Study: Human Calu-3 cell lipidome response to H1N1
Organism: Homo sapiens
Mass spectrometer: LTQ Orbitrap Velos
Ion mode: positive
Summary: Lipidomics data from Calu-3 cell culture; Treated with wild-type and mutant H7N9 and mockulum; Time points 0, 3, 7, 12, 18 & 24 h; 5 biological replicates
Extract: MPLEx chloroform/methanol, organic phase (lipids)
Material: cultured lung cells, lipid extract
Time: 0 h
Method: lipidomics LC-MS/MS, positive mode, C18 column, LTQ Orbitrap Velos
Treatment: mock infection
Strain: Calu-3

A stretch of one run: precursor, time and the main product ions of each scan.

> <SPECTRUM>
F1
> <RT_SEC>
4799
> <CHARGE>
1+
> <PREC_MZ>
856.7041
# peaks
183.9900: 10000
592.6889: 261
838.5205: 320
839.6237: 306

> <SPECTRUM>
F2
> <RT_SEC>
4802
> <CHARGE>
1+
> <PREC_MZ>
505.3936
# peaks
347.1960: 1074
351.2563: 528
361.2843: 983
375.3895: 515
387.3788: 680
389.3475: 562
401.1608: 767
405.2821: 643
411.3326: 540
420.7036: 732
428.2046: 613
445.0912: 2666
446.1440: 941
447.2564: 4688
461.3595: 852
462.2009: 552
469.3523: 1483
470.2047: 692
487.3849: 10000
488.2641: 5083
496.7795: 3164
497.5302: 1201

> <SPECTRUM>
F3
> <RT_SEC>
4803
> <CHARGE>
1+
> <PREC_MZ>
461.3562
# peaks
92.8774: 369
95.0846: 637
97.1001: 570
109.0997: 598
121.0994: 547
137.9987: 1143
149.0213: 4980
161.9998: 737
179.0239: 2507
205.9656: 892
222.9735: 10000
223.9749: 3147
224.9760: 2050
355.2229: 419
366.7856: 334
381.1844: 437
381.7362: 365
387.2297: 385
395.9301: 506
403.2250: 829
457.1674: 700
459.1830: 1783

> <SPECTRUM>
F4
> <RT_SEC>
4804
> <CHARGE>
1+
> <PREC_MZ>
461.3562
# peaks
141.0867: 1492
155.0927: 904
289.2032: 1465
303.0146: 719
307.2041: 1229
373.3420: 611
398.2191: 723
401.1979: 3994
402.1124: 895
403.2406: 5518
404.3069: 1101
405.3005: 675
415.3307: 991
417.3395: 680
418.3125: 793
425.2387: 1084
429.4086: 609
443.3273: 8374
444.3342: 2002
452.4090: 641
459.2271: 1005
461.3625: 10000

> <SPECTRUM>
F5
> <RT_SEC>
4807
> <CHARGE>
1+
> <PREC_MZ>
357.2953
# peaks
109.0995: 1030
115.0374: 10000
133.0482: 728
135.0802: 598
167.9271: 531
206.9681: 850
207.9697: 969
209.0753: 654
224.9753: 837
240.9350: 582
245.2038: 521
256.9448: 705
286.8904: 795
287.0024: 2529
296.9176: 1190
300.3419: 532
314.9215: 1475
315.0072: 1255
315.1640: 725
317.0102: 745
332.9322: 1578
339.2264: 854

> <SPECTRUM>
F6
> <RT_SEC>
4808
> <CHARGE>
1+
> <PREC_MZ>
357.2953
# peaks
115.0541: 3120
133.0618: 974
187.2231: 383
207.1778: 493
227.0811: 2192
228.2288: 399
235.1828: 421
239.1967: 402
245.1863: 7788
265.1844: 753
269.0583: 520
283.2599: 956
285.2595: 662
296.9739: 3652
299.0359: 2137
311.1962: 1061
312.2151: 415
314.1555: 406
315.0255: 1329
321.0422: 759
339.2205: 10000
340.0950: 1896

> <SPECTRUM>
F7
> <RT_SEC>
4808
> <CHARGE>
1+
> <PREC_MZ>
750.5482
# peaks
184.0704: 10000
185.0741: 2040
186.0750: 683
361.2679: 269
387.2829: 516
398.9886: 880
399.9902: 810
400.9908: 1899

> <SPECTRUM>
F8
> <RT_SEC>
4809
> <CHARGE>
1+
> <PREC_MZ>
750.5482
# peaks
184.0157: 10000
185.0942: 1590
361.3221: 3620
364.3731: 6069
387.3242: 917
390.2846: 6307
392.3106: 982
495.2885: 896
507.4192: 904
569.5499: 1277
687.3765: 1303
690.3540: 5481
691.8857: 8871
693.0417: 2715
705.5693: 1995
707.6565: 2056
714.5327: 1675
715.9404: 900
731.7969: 2210
732.5898: 9827
733.4973: 4009
741.7734: 1052

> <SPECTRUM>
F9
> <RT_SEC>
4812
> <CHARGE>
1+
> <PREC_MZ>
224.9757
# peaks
111.0011: 554
113.9631: 478
141.9379: 357
150.1844: 524
161.1104: 1137
164.1057: 623
168.1401: 1603
179.1453: 1101
183.0497: 837
184.1438: 693
189.1667: 1483
196.1322: 377
207.1422: 10000
208.1509: 3542
208.9033: 583
214.8784: 395

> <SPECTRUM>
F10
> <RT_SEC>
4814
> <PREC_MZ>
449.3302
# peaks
97.1012: 1493
110.0390: 1590
121.0569: 1633
129.0034: 1784
137.9987: 2365
149.0213: 2700
150.0250: 1778
161.9980: 1930
176.9402: 1668
179.0239: 6990
195.0274: 1959
207.9671: 4692
224.9745: 6546
258.2003: 1738
264.9783: 4822
265.9839: 3813
266.0030: 2173
266.9824: 10000
267.0030: 2738
268.8917: 1548
304.9398: 3930
384.1227: 1625

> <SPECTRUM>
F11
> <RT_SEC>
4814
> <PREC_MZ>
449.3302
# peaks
179.0392: 762
266.1184: 565
279.2393: 595
280.8795: 502
289.1514: 904
290.2455: 781
291.1699: 2043
309.2375: 434
359.1438: 702
371.1949: 482
389.1742: 4726
391.2432: 2421
392.3563: 635
395.1091: 631
403.4528: 717
405.2765: 942
406.0106: 1285
407.2424: 531
413.2424: 492
431.4048: 10000
432.3323: 3600
440.7214: 479

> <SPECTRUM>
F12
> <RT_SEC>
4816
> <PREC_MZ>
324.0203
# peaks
263.9454: 10000
264.8990: 3928
265.8182: 331
278.1556: 486
279.2338: 212
283.1861: 255
288.1678: 333
292.2492: 326
306.2909: 1678
307.1353: 856

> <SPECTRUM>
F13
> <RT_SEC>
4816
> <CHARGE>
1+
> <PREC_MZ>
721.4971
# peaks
121.0627: 396
133.0841: 2015
147.0786: 316
165.0892: 466
177.1095: 358
184.0704: 10000
185.0741: 1846
186.0746: 617
247.2023: 956
273.2177: 234
291.2278: 1368

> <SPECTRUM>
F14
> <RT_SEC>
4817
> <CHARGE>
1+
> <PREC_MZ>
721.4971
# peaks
175.0555: 208
184.1380: 1000
185.0496: 515
309.3007: 366
359.2878: 263
476.0999: 254
579.3969: 529
662.3451: 596
663.4237: 421
664.2648: 531
676.6941: 318
679.7458: 467
686.4458: 270
704.5676: 2507
705.4972: 10000
713.8490: 502

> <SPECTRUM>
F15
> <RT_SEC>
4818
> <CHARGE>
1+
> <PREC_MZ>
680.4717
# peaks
282.1695: 520
311.2945: 516
378.2582: 632
552.3723: 604
568.3856: 800
586.4153: 496
594.5551: 688
595.8605: 470
603.6179: 481
606.7799: 746
617.2395: 562
619.3882: 483
620.4910: 1530
621.9099: 3247
622.5737: 1071
624.5154: 4216
634.0700: 592
637.3735: 677
644.6934: 629
658.0002: 493
662.5190: 10000
663.4458: 8062

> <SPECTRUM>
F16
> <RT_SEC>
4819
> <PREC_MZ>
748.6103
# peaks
183.9720: 10000
185.0203: 879
364.3050: 1608
385.1730: 492
544.3572: 372
563.6371: 322
605.6396: 709
607.6999: 282
660.5646: 457
663.2665: 299
674.5333: 377
676.7247: 298
688.6807: 683
690.2845: 677
691.0057: 297
701.9191: 391
703.1167: 325
705.0857: 300
712.9431: 537
730.5881: 2369
731.6616: 1201
739.3462: 304

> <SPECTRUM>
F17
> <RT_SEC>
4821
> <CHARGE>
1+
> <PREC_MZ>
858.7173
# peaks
183.9701: 10000
184.9151: 434
594.6094: 443
800.1377: 236
840.7521: 800
841.6464: 300

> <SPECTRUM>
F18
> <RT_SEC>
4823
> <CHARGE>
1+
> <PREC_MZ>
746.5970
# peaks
184.0465: 10000
547.3853: 1221
605.6193: 2673
686.3256: 445
703.7424: 406
727.7606: 238
728.7845: 836
729.6782: 760

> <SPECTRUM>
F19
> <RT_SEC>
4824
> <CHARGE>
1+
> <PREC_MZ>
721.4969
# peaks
183.9914: 10000
185.0746: 1552
538.4645: 887
575.3506: 812
591.3613: 874
594.4583: 551
595.4147: 1439
635.6788: 547
644.8011: 579
647.4860: 775
661.3683: 3452
663.2007: 2396
663.9081: 561
677.1747: 1052
678.3901: 1245
685.6276: 1028
689.0510: 893
691.6625: 574
702.8112: 1595
703.6096: 7119
704.5009: 1210
712.6555: 543

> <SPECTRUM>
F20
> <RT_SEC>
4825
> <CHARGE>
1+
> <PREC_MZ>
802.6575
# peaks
183.9849: 10000
184.9975: 272
742.5360: 320
751.3425: 202
784.7585: 807
785.5717: 268

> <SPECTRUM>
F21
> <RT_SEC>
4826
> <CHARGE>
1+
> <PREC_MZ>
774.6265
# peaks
184.0377: 10000
185.1017: 272
414.2081: 228
716.4758: 242
720.9592: 350
731.3773: 992
738.4561: 316
742.9647: 210
756.5229: 1123
757.4084: 523

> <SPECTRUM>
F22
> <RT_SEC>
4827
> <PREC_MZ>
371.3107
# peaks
101.0584: 2561
104.9913: 629
106.0848: 889
111.0425: 6543
116.9664: 1737
129.0527: 8760
133.0840: 3535
147.0630: 1641
177.1091: 737
195.0329: 10000
266.9966: 858
268.2589: 1691
268.9456: 930
285.0056: 2720
285.9026: 1270
310.9910: 876
328.8983: 609
329.0034: 728
329.0780: 908
353.2806: 720
355.0648: 2761
371.3140: 2820

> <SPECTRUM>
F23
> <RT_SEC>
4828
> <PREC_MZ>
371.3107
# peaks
111.0665: 255
128.9959: 2429
133.0897: 225
146.9738: 1890
241.0827: 2458
253.1625: 269
259.1169: 10000
268.2650: 457
283.0613: 349
310.9392: 1189
312.0118: 225
313.1071: 276
313.9964: 286
329.0357: 504
353.2578: 2317
354.1211: 938
355.1336: 5039

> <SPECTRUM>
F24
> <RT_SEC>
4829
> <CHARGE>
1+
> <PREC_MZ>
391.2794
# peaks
71.0928: 664
113.0490: 2729
148.9480: 8164
166.9556: 1765
261.0920: 1968
279.0903: 10000
331.0877: 282
373.1855: 835
374.1883: 248

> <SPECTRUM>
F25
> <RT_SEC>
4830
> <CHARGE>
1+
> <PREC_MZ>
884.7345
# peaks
183.9720: 10000
184.9118: 394
492.3568: 222
530.2878: 258
592.5688: 591
602.5125: 441
656.4014: 259
698.2610: 551
700.3142: 229
766.3292: 226
799.7283: 360
824.6140: 551
825.6294: 502
826.6101: 294
842.3490: 287
846.8792: 216
866.2838: 1112
866.9822: 925
867.7661: 902
868.7998: 291

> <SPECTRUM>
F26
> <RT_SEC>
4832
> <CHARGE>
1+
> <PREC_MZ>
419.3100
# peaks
95.0847: 897
97.0998: 447
109.0993: 909
117.0683: 837
123.1147: 605
124.1607: 430
135.0784: 2649
135.1137: 632
149.0211: 10000
150.1154: 444
158.9409: 447
180.0701: 519
183.1775: 444
207.9681: 1154
222.9759: 868
229.9394: 433
253.0787: 512
289.2012: 440
318.9639: 1278
359.0425: 586
360.8339: 4351
361.1657: 1172

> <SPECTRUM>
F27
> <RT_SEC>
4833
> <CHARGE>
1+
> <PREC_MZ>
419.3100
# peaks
127.0770: 4883
148.9943: 1509
193.0438: 254
247.1174: 248
275.1364: 10000
293.2168: 2629
303.1196: 333
331.2401: 201
345.2110: 225
358.9837: 1790
359.9619: 378
361.1146: 991
363.3589: 322
373.3658: 287
375.2380: 518
377.2623: 235
378.3924: 308
383.4497: 334
391.3863: 205
401.3016: 2520
402.2668: 1221
403.1194: 319

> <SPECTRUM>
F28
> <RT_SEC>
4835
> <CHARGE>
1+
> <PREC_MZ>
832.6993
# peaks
184.0189: 10000
185.0789: 1322
186.0290: 431
355.1190: 840
535.5091: 384
574.9449: 285
576.3468: 448
577.2501: 281
586.5162: 281
592.5002: 328
594.5665: 393
647.7595: 258
674.5803: 317
686.5183: 483
744.6617: 454
772.4855: 556
797.2297: 308
800.6383: 444
814.4805: 1510
815.5659: 1499
823.7482: 239
824.3668: 273

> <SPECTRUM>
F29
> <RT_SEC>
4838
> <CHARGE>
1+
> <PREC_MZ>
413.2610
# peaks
170.9255: 437
255.2413: 694
269.2716: 1145
281.2046: 267
287.1828: 646
301.0938: 10000
313.2655: 756
325.1939: 351
339.2826: 859
341.2402: 311
351.3763: 282
353.0059: 1241
353.8660: 415
355.0889: 1332
367.1407: 723
371.1929: 572
377.2488: 624
381.2943: 328
385.2273: 356
395.2879: 3227
396.2319: 1123
404.8038: 302

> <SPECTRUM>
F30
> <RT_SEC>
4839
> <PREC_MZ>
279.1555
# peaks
95.0843: 2253
109.0996: 2749
123.0789: 1488
123.1149: 1804
135.0785: 1724
135.1151: 1145
149.0213: 10000
149.1302: 1589
182.9890: 1847
201.0450: 1264
205.9713: 1557
206.9708: 1951
207.9720: 1864
218.9039: 2640
219.0361: 7018
222.9733: 2249
224.9757: 1298
233.1470: 1188
237.0003: 1540
261.0533: 1232
261.1731: 1661
261.2164: 3453

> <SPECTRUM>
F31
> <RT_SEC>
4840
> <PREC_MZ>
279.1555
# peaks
149.1487: 451
151.0872: 414
152.9451: 309
163.2040: 412
167.0882: 1932
191.1396: 1024
205.0888: 2766
210.2394: 277
214.9472: 392
217.9916: 314
219.0943: 3120
223.1256: 1050
235.1761: 344
235.9212: 279
237.1718: 247
243.2366: 1669
247.2466: 439
249.1860: 416
251.0613: 537
258.2747: 205
261.2179: 10000
262.1137: 1153

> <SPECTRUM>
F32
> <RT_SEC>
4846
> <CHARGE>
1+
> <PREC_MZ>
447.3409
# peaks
85.0652: 1677
99.1210: 1215
141.0525: 7544
149.0614: 407
289.0768: 10000
307.2539: 3530
333.6509: 221
361.3291: 284
362.1804: 324
387.0746: 1054
388.1202: 633
388.9608: 578
389.9455: 340
391.1279: 225
403.3257: 352
419.7526: 432
429.4138: 1741
430.4523: 628
431.3418: 275

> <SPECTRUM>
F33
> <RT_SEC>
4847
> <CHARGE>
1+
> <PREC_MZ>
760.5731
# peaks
183.9803: 10000
280.9697: 385
281.9972: 233
283.0793: 267
431.0137: 311
503.3084: 207
504.4101: 311
505.1327: 421
547.3208: 832
619.8027: 278
700.2539: 371
701.3391: 337
702.3828: 264
703.2300: 217
716.3861: 217
742.6864: 966
743.6066: 958

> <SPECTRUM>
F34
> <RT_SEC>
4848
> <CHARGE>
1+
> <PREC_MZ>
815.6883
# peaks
184.0639: 10000
405.2922: 699
411.4843: 830
447.4072: 647
488.8128: 1181
547.2618: 653
559.4536: 3718
560.0627: 733
569.3674: 670
625.5860: 888
683.3137: 796
713.2142: 1272
717.5164: 825
753.8877: 771
754.5983: 1271
755.6144: 4917
756.8654: 2255
757.6899: 1728
769.7483: 977
790.5337: 690
797.7113: 7235
798.5490: 3631

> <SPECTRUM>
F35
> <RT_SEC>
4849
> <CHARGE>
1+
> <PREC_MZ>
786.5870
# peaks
184.0549: 10000
199.1098: 320
240.1026: 268
441.3902: 260
475.2617: 271
498.4872: 285
518.2903: 273
546.5510: 250
597.4156: 294
628.2579: 264
640.4333: 347
656.6799: 266
684.9252: 356
726.3712: 611
727.5033: 1264
741.3132: 672
743.6906: 337
750.7192: 500
754.4491: 436
768.7722: 2408
769.4429: 658
772.0963: 310

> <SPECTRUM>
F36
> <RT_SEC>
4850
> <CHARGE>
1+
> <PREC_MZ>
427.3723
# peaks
95.0842: 239
101.0583: 4700
109.0991: 302
111.0425: 10000
123.1157: 269
129.0528: 5942
139.1101: 310
147.0626: 541
185.1144: 1010
203.1238: 789
231.9375: 234
234.1091: 341
248.8286: 252
268.7447: 250
269.2070: 594
292.1193: 239
295.1479: 397
300.9475: 469
308.9194: 373
312.9189: 493
353.1791: 244
353.2308: 219

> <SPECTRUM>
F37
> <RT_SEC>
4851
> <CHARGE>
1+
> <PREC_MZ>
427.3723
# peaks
111.0720: 348
128.9877: 1265
185.1276: 374
269.1585: 10000
287.2452: 2250
315.2361: 823
367.0047: 1029
368.0627: 406
369.1696: 576
385.0961: 325
391.1959: 271
409.3231: 1696
410.1914: 675

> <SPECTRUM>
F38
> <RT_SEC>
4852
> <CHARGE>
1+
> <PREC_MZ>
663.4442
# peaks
439.1966: 1353
495.2585: 10000
551.3196: 6958
607.3813: 2003

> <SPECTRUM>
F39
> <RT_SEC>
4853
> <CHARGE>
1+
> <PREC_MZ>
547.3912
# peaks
95.0844: 200
109.0996: 278
121.0628: 263
123.1158: 212
133.0841: 1099
134.0871: 263
179.0246: 303
193.0100: 1250
248.2051: 249
263.0149: 1035
291.2297: 265
292.2342: 360
305.1339: 10000
467.2115: 342

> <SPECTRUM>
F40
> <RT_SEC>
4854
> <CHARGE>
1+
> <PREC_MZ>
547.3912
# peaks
305.0885: 10000
323.1604: 2544
417.2008: 1292
434.4555: 457
435.2733: 5220
487.1629: 1083
488.0941: 414
489.2025: 832
511.4216: 303
529.4418: 2202
530.4301: 3989
538.9820: 203

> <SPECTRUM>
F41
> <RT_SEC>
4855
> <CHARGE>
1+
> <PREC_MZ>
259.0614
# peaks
90.0674: 566
121.1024: 318
147.0375: 347
166.1426: 260
174.0863: 663
180.9672: 256
185.1487: 304
187.1137: 505
196.1743: 967
199.1286: 4194
211.1212: 335
213.1334: 456
214.1622: 279
215.2288: 887
217.1758: 1092
223.1624: 707
227.0732: 909
230.2180: 632
231.2719: 1057
240.2220: 575
241.1145: 10000
242.1248: 4001

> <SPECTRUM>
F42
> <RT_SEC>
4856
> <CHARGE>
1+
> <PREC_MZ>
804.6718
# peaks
183.9818: 10000
519.7139: 242
591.3641: 1004
621.8496: 289
663.4677: 370
719.4137: 345
743.9238: 255
744.9760: 206
745.8175: 646
746.6375: 377
758.4882: 214
761.4838: 623
773.5459: 216
774.6605: 650
786.6149: 988
787.6447: 917
795.2726: 275

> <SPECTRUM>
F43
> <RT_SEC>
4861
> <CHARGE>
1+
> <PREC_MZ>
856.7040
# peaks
183.9760: 10000
796.7462: 204
797.7479: 441
838.7363: 526

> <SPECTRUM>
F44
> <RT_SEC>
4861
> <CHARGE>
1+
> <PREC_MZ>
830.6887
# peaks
183.9593: 10000
647.6138: 287
812.1792: 278

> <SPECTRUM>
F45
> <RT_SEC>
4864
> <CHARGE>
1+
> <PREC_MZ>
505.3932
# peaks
142.1383: 695
207.1149: 533
255.1578: 630
319.2646: 566
343.0295: 657
346.9928: 716
385.3677: 527
403.3292: 739
411.3273: 1223
421.2409: 594
431.2864: 641
441.7393: 611
443.4516: 616
445.0634: 5986
446.0979: 2786
447.1881: 4612
448.2056: 753
476.1021: 715
487.3600: 10000
488.3254: 6230
489.5800: 640
496.9063: 5469

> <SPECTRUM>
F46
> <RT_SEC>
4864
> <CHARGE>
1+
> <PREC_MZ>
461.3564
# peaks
95.0843: 1086
109.0998: 810
137.9982: 1299
149.0213: 4463
161.9975: 859
176.8159: 441
179.0237: 2454
207.9648: 809
213.1088: 337
213.1147: 344
222.9731: 10000
223.9743: 3611
224.9756: 1760
399.3073: 407
401.2535: 507
403.2238: 1510
459.1830: 2280

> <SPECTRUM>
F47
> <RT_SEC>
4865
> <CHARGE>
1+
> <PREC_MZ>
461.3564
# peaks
141.1198: 909
155.1596: 1226
289.1042: 3724
303.2762: 1174
321.1902: 902
361.3073: 807
384.1718: 1095
387.1890: 806
401.0909: 4990
402.1218: 899
403.1456: 7191
404.1943: 815
405.1581: 738
416.2718: 605
417.2905: 1125
419.0835: 806
420.2440: 1119
426.3209: 685
429.7016: 712
443.3028: 10000
444.3639: 3171
452.7731: 1234

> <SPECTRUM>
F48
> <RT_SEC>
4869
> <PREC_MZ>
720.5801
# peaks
183.9892: 10000
185.1297: 362
406.1660: 321
462.9998: 304
532.3084: 368
538.5535: 392
574.4185: 381
575.5193: 340
579.5742: 858
593.4640: 468
594.5438: 585
605.7034: 368
635.3119: 513
660.2749: 790
662.0796: 320
676.2222: 487
677.1266: 344
684.3774: 569
702.4519: 1854
703.3253: 1360
710.9183: 471
711.5598: 390

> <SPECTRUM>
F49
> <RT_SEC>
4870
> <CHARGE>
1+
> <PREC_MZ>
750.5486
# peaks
184.0705: 10000
185.0740: 1890
186.0747: 704
316.8992: 310
361.2682: 275
387.2848: 414
398.9889: 986
399.9908: 941
400.9908: 2151

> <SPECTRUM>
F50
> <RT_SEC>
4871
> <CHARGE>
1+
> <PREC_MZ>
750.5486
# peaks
184.0107: 9140
185.0434: 1120
361.2806: 1366
364.3592: 4956
387.3282: 4000
390.3987: 10000
480.4599: 966
507.5090: 972
520.4202: 1166
537.7729: 966
591.4368: 2217
663.4471: 1037
689.8673: 4838
690.8154: 5662
692.0217: 8897
692.9940: 2686
707.6722: 2498
715.6390: 1155
718.5303: 1807
731.9979: 6757
732.7374: 8272
733.6921: 2265

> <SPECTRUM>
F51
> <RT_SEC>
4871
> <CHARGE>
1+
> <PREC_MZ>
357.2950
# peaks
95.0024: 540
95.0844: 929
109.0998: 988
115.0375: 10000
116.9664: 1136
135.1159: 635
224.9751: 1733
269.1331: 673
272.9117: 1157
274.9506: 582
275.2194: 475
287.0020: 2632
296.2891: 784
314.9213: 1083
315.0062: 668
315.1672: 801
316.0818: 560
317.0052: 651
332.9327: 1221
339.2579: 594

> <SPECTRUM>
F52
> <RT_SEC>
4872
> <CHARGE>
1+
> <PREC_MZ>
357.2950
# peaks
114.9739: 2827
133.0865: 1682
213.0630: 326
225.0327: 378
227.1923: 1257
233.0421: 370
241.2269: 325
245.1266: 10000
255.2464: 335
265.3000: 995
269.1161: 1063
273.2276: 339
283.1391: 576
295.3062: 420
297.1165: 2103
299.1268: 1366
311.1695: 667
313.2834: 406
315.2352: 865
321.1264: 514
339.1881: 4243
340.2007: 1736

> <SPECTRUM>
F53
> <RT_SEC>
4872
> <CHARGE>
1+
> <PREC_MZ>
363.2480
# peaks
109.0998: 887
133.0844: 894
149.0210: 4180
181.0217: 792
205.9587: 687
220.9439: 4272
222.9733: 1613
223.9829: 578
224.9762: 1183
242.9413: 6865
251.0429: 1179
262.9907: 5312
264.9972: 1037
266.9724: 583
266.9983: 5249
302.9726: 1630
303.9496: 538
305.0369: 10000
307.1040: 1523
345.2142: 626
345.2446: 541
363.2528: 3738

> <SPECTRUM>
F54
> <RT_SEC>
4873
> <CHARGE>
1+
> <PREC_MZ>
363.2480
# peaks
149.0032: 2347
177.1852: 347
195.1315: 608
209.2542: 327
247.0861: 10000
251.2354: 269
265.0511: 2043
275.1156: 485
283.2803: 393
301.3250: 452
303.0103: 5498
304.0737: 1127
305.0224: 3784
306.1104: 517
307.1436: 517
317.3037: 579
319.1950: 514
321.1584: 1028
327.3383: 538
335.3425: 436
345.2922: 5278
346.1671: 1201

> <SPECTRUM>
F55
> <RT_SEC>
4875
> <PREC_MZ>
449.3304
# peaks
100.9550: 1714
110.0373: 1887
137.9984: 3059
149.0208: 2985
150.0246: 2588
153.9951: 1673
155.0264: 1668
174.8911: 1796
179.0240: 7092
205.9596: 2704
224.9753: 6854
249.1277: 1569
265.9776: 3034
266.0036: 2747
266.9828: 10000
304.9403: 4156
346.9904: 2655
391.2195: 4250
427.7529: 2098

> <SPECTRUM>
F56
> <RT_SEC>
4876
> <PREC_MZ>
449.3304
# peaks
157.1948: 574
179.0279: 1103
289.1709: 1014
290.2923: 2647
291.2253: 1685
295.3587: 847
347.2882: 991
349.2220: 953
361.3770: 1199
369.2033: 632
385.4338: 642
389.2659: 3632
391.0953: 4089
392.2107: 1212
403.2347: 868
405.0768: 1176
406.0805: 899
407.3291: 546
413.4001: 672
417.1799: 664
431.3014: 10000
432.3344: 2367

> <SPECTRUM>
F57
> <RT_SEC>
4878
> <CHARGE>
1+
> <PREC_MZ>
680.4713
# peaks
351.2496: 789
403.2288: 578
480.3540: 618
549.4607: 742
552.4868: 546
557.6396: 596
575.6683: 1261
595.3656: 2576
603.4683: 735
620.1615: 3630
621.0825: 634
622.2064: 4912
624.5325: 4568
635.6618: 662
637.3710: 909
644.7615: 1105
645.5364: 526
650.2964: 1075
662.4260: 10000
663.3934: 8242
664.5020: 891
670.6970: 1177

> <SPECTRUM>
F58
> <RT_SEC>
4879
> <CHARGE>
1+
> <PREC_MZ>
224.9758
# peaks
58.0745: 1043
80.9509: 431
138.1328: 271
139.1221: 991
143.0531: 317
151.0250: 641
168.1884: 660
178.1379: 857
178.9928: 1731
182.2183: 7144
183.0880: 2502
184.0159: 1156
189.1756: 4297
207.1191: 10000
208.1772: 2966
208.7921: 1519

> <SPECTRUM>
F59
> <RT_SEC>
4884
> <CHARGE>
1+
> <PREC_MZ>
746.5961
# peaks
184.0045: 10000
547.3414: 1169
605.5894: 2559
685.5359: 215
686.5066: 585
688.0310: 407
702.4410: 261
703.6134: 470
727.9257: 407
728.6055: 873
729.5618: 1034

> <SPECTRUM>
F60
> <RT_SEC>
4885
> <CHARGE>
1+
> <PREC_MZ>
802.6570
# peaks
183.9998: 10000
546.6239: 245
661.6721: 333
742.5568: 213
756.8456: 201
764.9136: 260
784.7480: 1019
785.8151: 289

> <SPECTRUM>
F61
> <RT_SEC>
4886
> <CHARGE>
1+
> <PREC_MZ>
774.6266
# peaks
184.0135: 10000
349.2469: 223
422.4067: 266
482.5030: 229
491.3497: 215
651.7523: 205
712.7314: 616
714.7009: 602
715.5369: 271
731.4968: 703
756.5927: 934
757.5576: 602

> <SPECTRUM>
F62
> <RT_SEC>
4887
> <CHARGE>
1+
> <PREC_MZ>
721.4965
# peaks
121.0629: 532
124.9980: 395
133.0839: 1467
135.0781: 207
147.0780: 424
149.0929: 220
165.0884: 379
184.0704: 10000
185.0741: 1929
186.0741: 553
247.2022: 1085
291.2281: 744

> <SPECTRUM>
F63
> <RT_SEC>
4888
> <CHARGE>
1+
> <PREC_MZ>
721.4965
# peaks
184.0161: 765
185.0597: 360
309.2544: 345
397.3462: 238
485.4836: 273
637.1116: 205
640.3098: 234
661.6068: 384
662.3737: 625
664.2877: 453
677.7908: 294
679.7455: 388
703.6904: 254
704.5297: 1667
705.4814: 10000
